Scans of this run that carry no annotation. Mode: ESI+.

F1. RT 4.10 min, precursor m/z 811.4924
811.4930	41
776.3701	22
637.8647	24
569.3875	30
568.3886	24
567.3799	74
490.7459	24
455.2975	24
454.3033	100
435.2641	23
429.2097	25
406.1968	23
403.7086	22
358.2025	39
341.2178	27
242.1467	38
183.1512	27
104.9477	23

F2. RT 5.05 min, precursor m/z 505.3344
505.3315	100
391.3230	15
357.2283	16
355.2636	15
256.2178	15
231.1351	15
213.1596	21
211.1021	15
189.0905	15
185.1586	15
185.1360	15
173.1279	17
163.1472	15
149.1340	18
137.0617	15
135.0884	16
123.0810	23
107.0843	21

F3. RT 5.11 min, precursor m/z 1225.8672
819.5818	7
818.5823	16
817.5839	38
410.2992	5
409.2943	19
392.2906	16
391.2853	46
375.2792	4
374.2761	30
373.2729	100
356.2685	11
355.2632	41

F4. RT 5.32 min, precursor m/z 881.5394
473.3142	17
473.2104	20
471.1849	17
469.2038	23
467.2696	18
457.3270	16
392.2933	34
391.2825	40
375.2878	20
373.2681	100
357.2783	32
356.2687	28
355.2646	70
345.1734	16
334.3391	19
327.2710	19
319.1055	21
147.0679	19

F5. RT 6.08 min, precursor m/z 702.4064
700.3636	15
629.3485	16
474.2596	38
371.6677	14
339.2980	14
334.1816	22
333.1831	100
332.2172	14
315.1721	15
309.2447	21
281.1212	14
277.1756	14
271.1491	14
229.1530	21
222.1196	14
183.9357	16
146.1201	19
114.0907	15

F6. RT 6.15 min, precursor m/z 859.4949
784.9897	9
751.1113	8
709.1497	11
591.3323	10
525.2983	9
472.9911	8
471.2591	9
444.2261	8
439.1909	10
438.1915	37
437.2499	12
437.1924	100
437.0184	10
302.7353	9
294.0617	9
244.0833	10
229.1180	10
57.0143	11

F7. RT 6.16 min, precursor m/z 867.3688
775.2790	8
768.9159	7
658.0839	7
618.8749	7
597.2590	8
567.2301	6
566.1370	7
550.7716	6
481.2539	7
455.1777	10
454.1707	27
453.1662	100
445.2825	12
437.1847	10
433.2673	6
415.2351	7
351.7123	6
325.2253	7

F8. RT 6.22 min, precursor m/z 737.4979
737.5064	100
563.1752	11
493.2943	12
485.3398	13
439.2073	16
438.1939	25
437.1921	77
435.3261	12
426.1386	12
404.2278	11
397.1254	11
362.2129	14
358.1611	12
229.0188	12
202.0829	12
186.0743	13
184.0730	81
156.0982	12

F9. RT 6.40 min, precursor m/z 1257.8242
867.5311	8
866.5331	15
865.5317	24
476.2396	8
475.2388	23
474.2437	29
473.3274	4
473.2405	100

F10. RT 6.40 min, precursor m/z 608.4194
467.2737	7
449.3050	5
431.2468	10
421.7713	8
412.7847	8
403.7697	8
403.2605	8
359.2847	6
358.2819	29
358.2357	6
357.2778	100
335.6637	5
275.2013	6
244.2211	6
231.1289	6
215.1799	7
162.1397	6
114.9200	6

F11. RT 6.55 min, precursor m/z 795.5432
795.5400	100
733.4980	12
718.4373	13
652.4703	13
652.2063	11
651.3791	12
516.2883	13
483.2350	11
392.2397	11
389.2181	12
382.2105	12
337.1587	11
320.1898	12
295.2385	11
295.1326	11
279.1443	12
257.1988	11
229.1568	11

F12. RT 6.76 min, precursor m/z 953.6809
502.3106	15
502.2825	15
501.3004	17
499.2651	13
498.3632	12
498.2658	13
497.3587	17
482.3329	23
481.3282	57
480.3181	34
479.3138	100
475.2836	18
458.3680	56
457.3659	65
441.3609	14
440.3628	14
422.3454	15
421.3564	16

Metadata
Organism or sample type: Mus musculus
MS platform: maXis
Study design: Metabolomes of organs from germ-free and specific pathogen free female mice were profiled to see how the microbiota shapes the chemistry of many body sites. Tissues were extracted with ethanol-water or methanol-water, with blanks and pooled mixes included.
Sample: genotype: specific pathogen free; health: healthy; method: extraction ethanol-water (9:1); C18 positive ESI; extract: ethanol-water (9:1); sex: female
Dataset: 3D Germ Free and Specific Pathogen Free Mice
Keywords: mouse
